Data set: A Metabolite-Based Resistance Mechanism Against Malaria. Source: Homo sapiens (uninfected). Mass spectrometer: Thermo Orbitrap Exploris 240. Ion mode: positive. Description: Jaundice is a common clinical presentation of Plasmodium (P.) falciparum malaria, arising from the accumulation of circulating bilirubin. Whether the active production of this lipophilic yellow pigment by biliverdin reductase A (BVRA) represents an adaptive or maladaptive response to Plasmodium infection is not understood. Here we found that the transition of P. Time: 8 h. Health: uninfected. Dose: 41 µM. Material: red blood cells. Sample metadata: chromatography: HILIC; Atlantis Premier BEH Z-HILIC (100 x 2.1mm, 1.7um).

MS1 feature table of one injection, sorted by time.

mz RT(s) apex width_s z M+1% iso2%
223.9880 56 8.4e4 11 - - -
158.1536 56 5.9e4 14 - - -
151.0962 57 5.4e5 8 - - -
76.0391 57 4.6e5 65 - - -
186.9806 57 3.1e5 9 - - -
100.1118 57 2.9e5 12 - - -
613.1582 57 1.3e5 4 - - -
156.1129 57 8.5e4 5 - - -
293.1491 57 7.3e4 5 - - -
104.0704 57 6.5e4 14 - - -
173.0781 58 4.2e5 7 - - -
97.0758 58 2.7e5 12 1 7 -
168.1227 58 1.8e5 7 - - -
189.0520 58 1.2e5 7 - - -
86.0962 58 8.7e4 20 - - -
98.0710 58 8.2e4 7 - - -
134.1173 58 4.3e4 11 - - -
172.1693 58 4.1e4 9 - - -
150.0547 59 3.2e5 12 1 9 -
131.1176 59 7.4e4 14 - - -
136.0615 59 6.2e4 23 - - -
128.0704 59 4.9e4 12 - - -
118.0860 60 3.0e5 18 - - -
90.0911 60 1.3e5 19 - - -
243.1825 60 9.4e4 7 2 20 -
115.0864 60 5.3e4 14 - - -
182.0808 61 5.4e5 13 1 10 -
73.0759 61 5.7e4 13 - - -
69.0446 61 5.5e4 20 - - -
232.1539 62 3.7e5 9 1 10 -
139.0500 62 4.2e4 16 - - -
196.1540 62 6.7e4 17 - - -
80.0493 63 3.6e5 12 1 6 -
175.0863 64 1.1e5 15 - - -
374.3007 64 5.0e4 22 - - -
388.3163 67 6.6e4 34 - - -
190.1257 70 4.2e4 31 - - -
88.0755 72 2.7e5 36 1 6 -
97.0394 73 2.0e5 20 - - -
375.3211 74 3.0e5 20 1 20 -
460.2685 75 1.2e5 17 1 28 -
259.1226 75 4.4e4 34 - - -
115.1227 76 1.2e5 20 - - -
709.5135 77 1.9e5 25 - - -
74.0975 77 4.7e4 15 - - -
448.2897 77 4.6e4 29 - - -
63.9975 78 6.8e4 16 - - -
368.2637 78 4.3e4 18 - - -
625.1773 79 5.8e4 12 - - -
364.3416 80 1.1e5 29 - - -
392.2636 80 4.2e4 22 - - -
343.3313 81 8.8e4 24 - - -
710.5168 81 6.1e4 17 - - -
279.0929 81 5.0e4 34 - - -
144.9819 83 2.7e5 10 - - -
253.2634 83 1.5e5 18 1 16 -
146.9801 83 1.3e5 10 - - -
333.1440 83 8.7e4 8 - - -
214.2526 83 7.4e4 16 - - -
322.2582 83 6.8e4 16 - - -
326.3775 83 6.4e4 23 - - -
301.1176 83 5.2e4 6 - - -
708.5101 84 4.1e5 23 - - -
75.0996 84 2.3e5 11 - - -
310.2218 84 1.1e5 6 - - -
520.3317 84 9.2e4 12 1 25 -
281.2947 84 5.2e4 19 - - -
422.3834 84 5.1e4 22 - - -
372.2585 84 5.0e4 7 - - -
448.3625 84 4.6e4 25 - - -
296.2426 84 4.5e4 18 - - -
265.1642 84 4.4e4 5 - - -
392.3728 84 4.1e4 22 - - -
344.2273 85 5.1e5 6 1 16 -
328.2324 85 4.6e5 5 1 14 -
388.2535 85 2.5e5 10 1 21 -
287.0803 85 2.1e5 20 1 13 -
432.2795 85 1.9e5 13 1 22 11
476.3056 85 1.3e5 13 1 21 -
228.2682 85 1.2e5 16 - - -
196.0964 85 1.0e5 3 - - -
327.2007 85 4.5e4 5 - - -
364.2324 85 4.4e4 21 - - -
393.1649 86 5.2e5 4 - - -
198.0757 86 3.0e5 4 - - -
347.1595 86 2.8e5 3 - - -
452.3937 86 1.4e5 84 - - -
360.3619 86 1.2e5 24 1 25 -
321.1304 86 1.0e5 6 - - -
421.1596 86 9.0e4 3 - - -
352.2324 86 8.0e4 23 - - -
181.1696 86 6.9e4 4 - - -
296.2062 86 6.3e4 6 - - -
195.1852 86 5.2e4 7 - - -
326.2168 86 4.5e4 9 - - -
619.1625 86 4.8e5 5 1 43 8
167.1540 86 3.9e5 4 1 12 -
170.1172 86 3.7e5 4 - - -
315.1334 86 2.7e5 9 1 23 -
188.1278 86 2.7e5 4 - - -
328.2132 86 1.5e5 5 - - -
370.2945 86 1.5e5 3 - - -
300.1820 86 1.1e5 4 - - -
242.1019 86 1.1e5 3 - - -
269.2583 86 9.4e4 6 - - -
528.2327 86 9.3e4 5 - - -
316.2476 86 9.1e4 5 - - -
358.2946 86 6.9e4 5 - - -
338.2532 86 4.4e4 22 - - -
664.1599 87 8.5e4 23 - - -
335.1189 87 7.9e4 4 - - -
230.2474 87 6.5e4 7 - - -
187.1260 87 5.4e4 35 - - -
212.1489 88 4.4e5 4 - - -
284.1871 88 4.2e5 4 - - -
233.0782 88 3.9e5 5 - - -
217.1043 88 3.7e5 5 - - -
526.4304 88 1.1e5 104 - - -
182.1900 88 1.1e5 6 - - -
283.1906 88 1.0e5 6 - - -
133.0857 88 9.8e4 6 - - -
177.1118 88 9.1e4 6 - - -
89.0595 88 9.0e4 6 - - -
393.3384 88 4.5e4 35 - - -
348.2375 88 4.3e4 20 - - -
76.0391 89 4.0e5 6 - - -
68.4642 89 3.8e5 3 - - -
298.1855 89 7.1e4 12 - - -
186.2213 91 5.3e5 5 1 12 -
80.0204 91 3.3e5 8 - - -
697.2101 91 2.0e5 5 1 52 -
288.2164 91 1.6e5 4 - - -
408.3677 91 1.3e5 40 - - -
600.4669 91 5.4e4 21 - - -
325.2480 91 5.0e4 31 - - -
480.3332 91 4.2e4 3 - - -
77.1325 92 2.0e5 4 - - -
690.1082 92 1.7e5 29 1 52 -
556.4409 92 1.0e5 24 - - -
246.2423 92 1.0e5 5 - - -
223.9432 92 6.5e4 6 - - -
306.3060 92 5.2e4 25 - - -
346.2219 92 4.3e4 25 - - -
76.0391 93 5.0e5 6 - - -
669.1785 93 4.7e5 6 1 33 29
661.2334 93 3.0e5 7 1 31 -
341.2429 93 2.3e5 6 1 24 -
90.0547 93 2.2e5 37 - - -
617.2049 93 1.8e5 6 - - -
482.4043 93 1.7e5 28 1 51 -
394.3523 93 1.4e5 152 - - -
68.2427 93 1.4e5 9 - - -
68.6873 93 1.4e5 11 - - -
154.0450 93 1.3e5 6 - - -
424.3626 93 1.2e5 230 - - -
512.4148 93 1.1e5 183 - - -
384.2949 93 1.0e5 39 - - -
698.1421 93 9.9e4 7 - - -
672.1787 93 9.5e4 4 - - -
660.1661 93 9.2e4 10 - - -
655.2069 93 8.9e4 11 - - -
496.4198 93 8.7e4 51 - - -
674.2167 93 7.7e4 6 - - -
705.2431 93 7.0e4 4 - - -
735.2693 93 5.9e4 7 - - -
452.3210 93 5.7e4 141 - - -
154.2957 93 5.3e4 6 - - -
721.2359 93 4.7e4 16 - - -
644.4922 93 4.6e4 9 - - -
94.0649 93 4.5e4 5 - - -
114.0548 93 4.3e4 15 - - -
286.2008 94 3.7e5 4 - - -
168.1227 94 2.5e5 3 - - -
391.1493 94 2.4e5 6 - - -
407.1441 94 2.3e5 4 - - -
697.1892 94 2.1e5 6 - - -
661.1736 94 2.0e5 12 1 51 -
301.9570 94 1.9e5 4 - - -
363.1542 94 1.7e5 6 - - -
77.2441 94 1.6e5 5 - - -
803.2960 94 1.4e5 6 - - -
544.2278 94 1.2e5 4 - - -
309.2267 94 1.0e5 153 - - -
450.3205 94 9.7e4 3 - - -
570.4564 94 9.5e4 26 - - -
294.2270 94 7.1e4 81 - - -
298.2735 94 6.1e4 51 - - -
288.2529 94 5.9e4 16 - - -
166.0859 94 5.9e4 7 - - -
439.3815 94 5.2e4 21 - - -
319.2836 94 4.5e4 31 - - -
480.3438 95 5.3e5 3 1 32 -
482.3595 95 4.8e5 3 - - -
510.3542 95 4.5e5 4 1 53 -
120.0475 95 4.1e5 4 - - -
520.3390 95 3.6e5 4 1 30 -
316.2111 95 2.9e5 4 - - -
494.3228 95 2.6e5 4 - - -
379.1493 95 2.4e5 5 - - -
468.3440 95 2.4e5 3 - - -
139.1227 95 2.3e5 4 - - -
173.0781 95 2.3e5 5 - - -
452.3123 95 1.9e5 3 - - -
380.3364 95 1.6e5 152 - - -
675.2119 95 1.5e5 10 - - -
62.0183 95 1.5e5 4 - - -
200.0914 95 1.5e5 5 - - -
508.3743 95 1.4e5 3 - - -
633.2544 95 1.4e5 4 - - -
468.3886 95 1.4e5 213 1 27 -
512.2018 95 1.3e5 3 - - -
229.1906 95 1.3e5 6 - - -
170.0809 95 1.0e5 4 - - -
272.1852 95 1.0e5 5 - - -
216.1956 95 1.0e5 6 - - -
681.4819 95 8.8e4 12 - - -
128.0704 95 8.5e4 5 - - -
215.1749 95 8.4e4 6 - - -
528.3923 95 8.1e4 4 - - -
510.3907 95 6.8e4 5 - - -
758.2202 95 5.9e4 30 - - -
174.1308 95 5.5e4 9 - - -
222.9703 95 5.3e4 7 - - -
171.1489 96 3.5e5 71 - - -
616.1496 96 3.4e5 11 - - -
706.2185 96 2.3e5 12 1 31 -
61.0476 96 1.7e5 31 - - -
720.2340 96 1.3e5 9 - - -
518.3215 96 1.3e5 4 - - -
122.0962 96 1.2e5 216 - - -
680.4785 96 1.2e5 82 - - -
660.2121 96 1.2e5 11 - - -
682.1673 96 9.9e4 16 1 38 -
178.1224 96 8.7e4 7 - - -
526.2116 96 5.8e4 7 - - -
527.4337 96 5.0e4 14 - - -
184.1692 97 3.0e5 4 - - -
319.1216 97 1.1e5 4 - - -
614.4822 97 5.9e4 78 - - -
488.3554 97 5.1e4 6 - - -
631.1614 97 4.6e4 15 - - -
194.1172 98 1.8e5 5 - - -
674.1339 98 1.4e5 26 1 49 41
70.0650 98 5.0e4 10 - - -
338.3412 98 5.0e4 75 - - -
655.1348 98 4.7e4 15 - - -
146.1174 98 4.7e4 6 - - -
80.0204 98 4.6e5 8 - - -
76.0391 98 3.3e5 4 - - -
139.0499 98 3.1e5 3 - - -
651.1442 98 2.9e5 33 1 45 37
146.1537 98 2.4e5 4 - - -
293.1491 98 1.5e5 5 - - -
306.1477 98 1.4e5 5 - - -
420.3312 98 6.1e4 66 - - -
290.1163 98 5.7e4 5 - - -
632.1694 98 5.6e4 9 - - -
346.2218 98 5.2e4 7 - - -
176.1279 98 4.7e4 5 - - -
104.0704 98 4.6e4 25 - - -
184.9852 99 2.3e5 103 - - -
692.1054 99 6.5e4 21 - - -
180.1380 99 6.4e4 5 - - -
334.2218 99 5.4e4 7 - - -
150.0546 100 3.4e5 4 - - -
183.0760 100 1.1e5 5 - - -
121.0394 100 1.0e5 5 - - -
256.1110 101 8.8e4 5 - - -
223.1073 101 6.9e4 4 - - -
722.1179 101 6.1e4 28 1 47 -
76.0392 102 2.8e5 3 - - -
186.2213 102 1.4e5 115 1 20 -
194.1171 104 1.7e5 6 - - -
835.2853 104 1.6e5 6 1 48 13
616.1630 105 4.1e5 6 - - -
102.1275 105 3.2e5 13 1 8 -
125.1071 105 6.2e4 121 - - -
83.0601 106 2.6e5 37 - - -
80.0243 107 3.9e5 7 - - -
84.0806 107 1.5e5 88 - - -
88.1118 107 6.7e4 7 - - -
168.0593 107 6.6e4 8 - - -
168.0606 109 6.8e4 7 - - -
697.2100 109 6.6e4 36 - - -
706.1442 109 5.6e4 39 - - -
496.2003 109 4.8e4 15 - - -
212.0721 110 1.5e5 15 1 15 -
200.0914 110 9.2e4 7 - - -
783.2332 111 4.4e5 14 1 50 15
194.1171 111 2.0e5 5 - - -
118.1224 111 1.2e5 7 - - -
358.2065 111 1.1e5 10 - - -
293.1491 112 1.7e5 7 1 22 -
616.2085 112 1.5e5 9 - - -
169.0623 112 6.2e4 8 - - -
190.0471 112 5.1e4 15 - - -
118.0860 112 1.9e5 24 - - -
211.0757 112 4.2e4 13 - - -
184.0964 113 1.8e5 11 - - -
168.0610 113 8.9e4 10 - - -
168.0689 113 8.1e4 10 - - -
266.1131 113 5.2e4 9 - - -
332.2174 113 4.5e4 6 - - -
111.0914 114 2.5e5 7 - - -
102.1275 114 1.7e5 185 - - -
168.0614 114 5.2e4 6 - - -
244.0746 114 4.7e4 5 - - -
337.1323 115 4.6e4 24 - - -
377.1336 116 7.1e4 11 - - -
280.1538 116 5.2e4 8 - - -
230.0954 118 1.2e5 8 - - -
159.0472 118 5.1e4 7 - - -
68.4635 118 5.0e4 29 - - -
297.1539 118 4.9e4 11 - - -
388.3163 118 4.8e4 55 - - -
795.2489 118 4.2e4 7 1 45 -
76.0391 119 3.2e5 54 - - -
111.0914 119 2.5e5 18 - - -
512.1951 119 5.2e4 9 - - -
314.1804 120 2.5e5 12 1 13 -
266.1382 120 1.6e5 10 - - -
319.1356 120 4.9e4 11 - - -
172.1329 121 2.3e5 26 - - -
194.1172 122 2.2e5 11 - - -
336.3103 122 1.1e5 154 - - -
83.0601 123 2.5e5 9 - - -
160.1078 123 1.1e5 7 - - -
322.1425 123 8.8e4 10 - - -
116.1067 124 1.0e5 10 - - -
397.1533 124 7.9e4 10 - - -
187.1438 124 4.2e4 12 - - -
353.0471 125 1.1e5 8 1 22 -
194.1171 126 1.8e5 6 - - -
708.5103 126 8.9e4 53 - - -
267.1449 126 7.3e4 11 - - -
97.0758 127 3.3e5 17 1 7 -
244.1539 127 2.7e5 12 1 14 -
90.0547 127 1.6e5 66 - - -
380.2554 127 5.2e4 15 - - -
226.1798 127 5.1e4 74 - - -
692.1845 128 2.1e5 5 1 38 -
274.1391 129 9.5e4 8 - - -
350.3259 129 7.2e4 156 - - -
135.1028 129 6.8e4 10 - - -
100.1119 132 1.5e5 62 - - -
130.1588 133 2.6e5 25 - - -
121.0758 133 7.4e4 9 - - -
298.1855 135 1.1e5 17 - - -
270.1543 135 1.1e5 14 1 11 -
170.0760 135 4.3e4 6 - - -
353.1272 135 4.2e4 9 - - -
68.4644 136 3.8e5 19 - - -
81.0168 136 2.1e5 5 - - -
275.1098 136 1.5e5 14 1 12 -
152.0703 136 2.9e5 17 1 9 -
120.0653 136 1.4e5 10 - - -
253.1278 136 1.0e5 12 - - -
246.0968 136 5.8e4 10 - - -
291.0836 136 5.4e4 14 - - -
347.1232 137 2.2e5 10 1 20 -
214.0879 137 4.9e4 17 - - -
196.0772 137 4.5e4 18 - - -
348.1072 138 6.4e4 11 - - -
136.0615 139 4.3e5 11 1 6 -
281.1047 139 3.1e5 12 1 16 29
377.1450 140 6.0e4 11 - - -
242.1747 140 5.5e4 14 - - -
194.1172 141 2.1e5 17 - - -
111.0914 142 2.3e5 15 1 9 -
98.0711 142 4.6e4 122 - - -
170.0771 142 4.5e4 7 - - -
192.1591 145 9.8e4 15 - - -
707.4902 145 5.0e4 27 - - -
83.0602 146 2.5e5 13 - - -
268.1037 148 4.8e4 16 - - -
181.0829 148 3.1e5 4 - - -
194.1172 149 1.8e5 8 - - -
176.9994 149 1.2e5 3 - - -
246.2060 149 5.5e4 14 - - -
138.0425 150 2.2e5 4 - - -
208.1329 150 2.1e5 14 - - -
99.0915 150 4.5e4 16 - - -
200.0849 151 3.5e5 10 1 12 5
196.9833 151 8.2e4 8 - - -
181.0094 151 8.0e4 7 - - -
83.0602 152 3.0e5 11 1 8 -
137.0413 152 2.8e5 11 - - -
175.0042 152 8.4e4 6 - - -
74.0974 152 4.2e4 8 - - -
195.1224 153 4.7e5 42 - - -
119.1258 155 2.4e5 13 - - -
162.1293 155 1.1e5 15 - - -
365.9778 155 6.4e4 17 - - -
296.0629 155 6.0e4 15 - - -
274.9266 155 5.6e4 16 - - -
520.3317 155 4.5e4 200 - - -
130.1588 156 2.7e5 19 - - -
311.0397 156 1.4e5 17 - - -
258.9526 156 9.8e4 15 - - -
137.0542 156 6.4e4 13 - - -
